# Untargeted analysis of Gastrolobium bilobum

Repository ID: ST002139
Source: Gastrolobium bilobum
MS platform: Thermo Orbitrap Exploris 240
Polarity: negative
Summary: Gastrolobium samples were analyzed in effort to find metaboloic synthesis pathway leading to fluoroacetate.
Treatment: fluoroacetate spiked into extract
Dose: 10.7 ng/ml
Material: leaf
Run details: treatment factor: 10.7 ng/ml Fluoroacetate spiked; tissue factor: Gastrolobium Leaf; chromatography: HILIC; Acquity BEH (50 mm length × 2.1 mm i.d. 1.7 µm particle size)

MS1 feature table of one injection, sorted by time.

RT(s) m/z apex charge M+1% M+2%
98 66.0098 1.3e5 - - -
98 102.9568 1.1e5 - - -
99 93.0206 1.7e5 - - -
99 192.9001 1.5e5 - - -
99 239.8518 1.0e5 - - -
99 217.8656 5.6e5 - - -
99 183.8346 5.1e5 - - -
99 413.6500 4.3e5 - - -
99 218.9652 2.4e5 - - -
99 177.8450 2.3e5 - - -
99 212.0563 1.2e5 - - -
99 211.8309 5.1e5 - - -
99 221.9030 4.8e5 - - -
99 125.8733 4.7e5 - - -
99 116.9285 3.4e5 - - -
99 94.9251 5.5e5 - - -
99 198.0771 5.8e5 - - -
99 70.9461 4.0e5 - - -
99 234.0540 2.6e5 - - -
99 191.0196 2.6e5 - - -
100 170.8481 3.8e5 - - -
100 140.9760 2.5e5 - - -
100 156.8657 5.4e5 - - -
100 151.8742 5.0e5 - - -
100 198.8021 2.6e5 - - -
100 222.8507 2.1e5 - - -
100 213.8797 4.6e5 - - -
100 142.9729 4.0e5 - - -
100 184.8684 3.6e5 - - -
100 223.8396 3.3e5 - - -
100 287.8113 2.5e5 - - -
100 220.8537 4.1e5 - - -
100 317.8301 4.4e5 - - -
100 162.8354 3.3e5 - - -
100 177.8367 2.7e5 - - -
100 178.8338 3.4e5 - - -
100 218.9650 3.1e5 - - -
101 144.9235 4.2e5 - - -
101 100.9336 3.3e5 - - -
101 370.8150 1.8e5 - - -
101 759.6690 7.5e4 - - -
101 801.6496 6.8e4 - - -
101 800.6500 5.2e4 - - -
102 716.6887 7.1e4 1 71 66
102 464.8050 5.8e5 1 8 35
102 548.7663 3.5e5 1 13 45
102 467.1670 7.7e4 - - -
102 634.7259 6.7e4 - - -
102 886.6119 5.0e4 - - -
102 632.7279 1.5e5 - - -
102 843.6301 6.3e4 1 78 -
102 802.6489 6.3e4 - - -
102 885.6105 5.5e4 - - -
103 182.9984 5.1e4 - - -
103 98.9068 1.2e5 - - -
103 479.1406 2.0e5 1 29 -
103 286.8536 1.3e5 - - -
103 370.8149 1.1e5 - - -
103 454.7763 7.1e4 - - -
103 223.7982 6.0e4 - - -
103 538.7373 5.9e4 - - -
103 532.7923 5.6e4 - - -
103 87.0087 1.1e5 - - -
103 448.8312 1.0e5 - - -
103 68.0016 9.7e4 - - -
103 182.9991 6.1e4 - - -
103 238.9653 6.0e4 - - -
103 142.8966 5.0e4 - - -
103 456.7738 4.7e4 - - -
103 364.8697 1.9e5 - - -
103 196.9469 1.3e5 - - -
103 442.8130 8.8e4 - - -
103 288.0838 4.9e4 - - -
103 462.1647 1.4e5 - - -
103 358.8512 1.2e5 - - -
103 195.0510 1.0e5 - - -
103 165.0225 7.4e4 - - -
104 235.9261 2.8e5 - - -
104 446.1910 1.1e5 - - -
104 149.0455 7.9e4 - - -
104 366.8678 5.7e4 - - -
104 68.9957 1.5e5 - - -
104 219.0147 1.5e5 - - -
104 327.1298 8.4e4 - - -
104 201.0382 5.9e4 - - -
104 438.8024 5.5e4 - - -
104 287.9922 4.7e4 - - -
104 270.8797 7.0e4 - - -
104 185.0222 6.5e4 - - -
104 354.8408 6.5e4 - - -
104 145.9236 5.4e4 - - -
104 203.0224 2.5e5 - - -
104 160.8421 1.3e5 - - -
104 170.8708 1.2e5 - - -
104 272.0176 7.2e4 - - -
104 254.0671 5.1e4 - - -
104 172.8679 9.4e4 - - -
104 249.0954 8.0e4 - - -
104 279.0834 2.9e5 1 13 -
104 553.1572 9.0e4 - - -
104 239.0665 5.7e4 - - -
104 251.0206 5.0e4 - - -
104 305.0127 5.5e4 - - -
104 136.9098 5.3e4 - - -
105 296.0736 4.1e5 1 8 -
105 243.0622 1.8e5 - - -
105 102.9568 1.8e5 - - -
105 367.1360 5.0e4 - - -
105 133.0506 3.7e5 - - -
105 411.1063 2.5e5 1 27 35
105 347.0709 2.3e5 1 15 -
105 162.8391 1.3e5 - - -
105 218.0306 8.5e4 - - -
105 385.1355 6.3e4 - - -
105 214.0568 5.8e4 - - -
105 151.0612 6.1e5 1 7 -
105 421.1352 4.0e5 1 16 -
105 144.9235 3.8e5 - - -
105 143.0462 1.5e5 - - -
105 375.1298 8.3e4 - - -
105 489.1229 8.0e4 - - -
105 101.9338 6.1e4 - - -
105 438.1255 6.0e4 - - -
105 158.0459 4.6e4 - - -
105 265.0540 2.2e5 - - -
105 274.8900 7.5e4 - - -
105 327.1084 7.5e4 - - -
105 242.9998 7.4e4 - - -
105 315.0511 5.7e4 - - -
105 100.9336 4.2e5 - - -
105 180.8996 1.9e5 - - -
105 371.0985 1.0e5 - - -
105 432.8573 6.7e4 - - -
105 182.8968 6.2e4 - - -
106 177.9031 4.9e4 - - -
106 342.8774 1.6e5 - - -
106 426.8387 1.1e5 - - -
106 341.0878 7.7e4 - - -
106 192.9288 7.2e4 - - -
106 300.0858 5.8e4 - - -
106 102.9488 5.3e4 - - -
106 280.9084 2.4e5 - - -
106 348.8958 1.6e5 - - -
106 416.8833 7.8e4 - - -
106 338.8672 5.1e4 - - -
106 190.8425 1.1e5 - - -
106 310.1144 9.7e4 - - -
106 264.9344 2.7e5 - - -
106 494.8260 5.2e4 - - -
106 234.7615 5.5e4 - - -
107 182.9991 6.7e4 - - -
107 175.0248 6.0e4 - - -
107 174.9557 5.6e4 - - -
107 254.9057 6.0e4 - - -
107 350.0718 1.3e5 - - -
107 366.0456 6.4e4 - - -
107 207.0510 5.5e4 - - -
107 282.0844 3.2e5 1 15 -
107 410.8648 1.6e5 - - -
107 104.9539 7.1e4 - - -
107 248.8872 5.6e4 - - -
107 328.0897 5.5e4 - - -
107 128.9596 4.6e5 - - -
107 356.0987 1.9e5 - - -
107 424.0862 8.1e4 - - -
107 250.9817 5.6e4 - - -
107 194.9058 1.9e5 - - -
107 91.0242 5.5e4 - - -
107 195.9057 5.4e4 - - -
107 96.9696 4.9e4 - - -
108 208.9346 2.9e5 - - -
108 234.7614 5.2e4 - - -
108 155.8742 2.4e5 - - -
108 160.0616 2.3e5 - - -
108 146.9660 2.1e5 - - -
108 391.1247 1.6e5 - - -
108 187.0975 8.9e4 - - -
108 381.0960 8.2e4 - - -
108 478.8521 6.9e4 - - -
108 197.0666 3.5e5 - - -
108 151.0612 2.8e5 - - -
108 146.9386 2.8e5 - - -
108 189.0349 1.4e5 - - -
108 235.9536 8.0e4 - - -
108 389.1125 7.2e4 - - -
108 346.9783 4.8e4 - - -
108 187.0379 3.9e5 - - -
108 138.8601 1.8e5 - - -
108 265.0541 1.1e5 - - -
108 245.9842 6.9e4 - - -
108 335.8910 6.2e4 - - -
108 322.8931 6.1e4 - - -
108 245.0434 5.2e4 - - -
108 278.9302 5.0e4 - - -
108 184.9929 4.9e4 - - -
108 443.1196 2.3e5 - - -
108 232.7639 7.5e4 - - -
108 285.9085 6.9e4 - - -
108 223.9086 6.5e4 - - -
108 91.0001 4.1e5 - - -
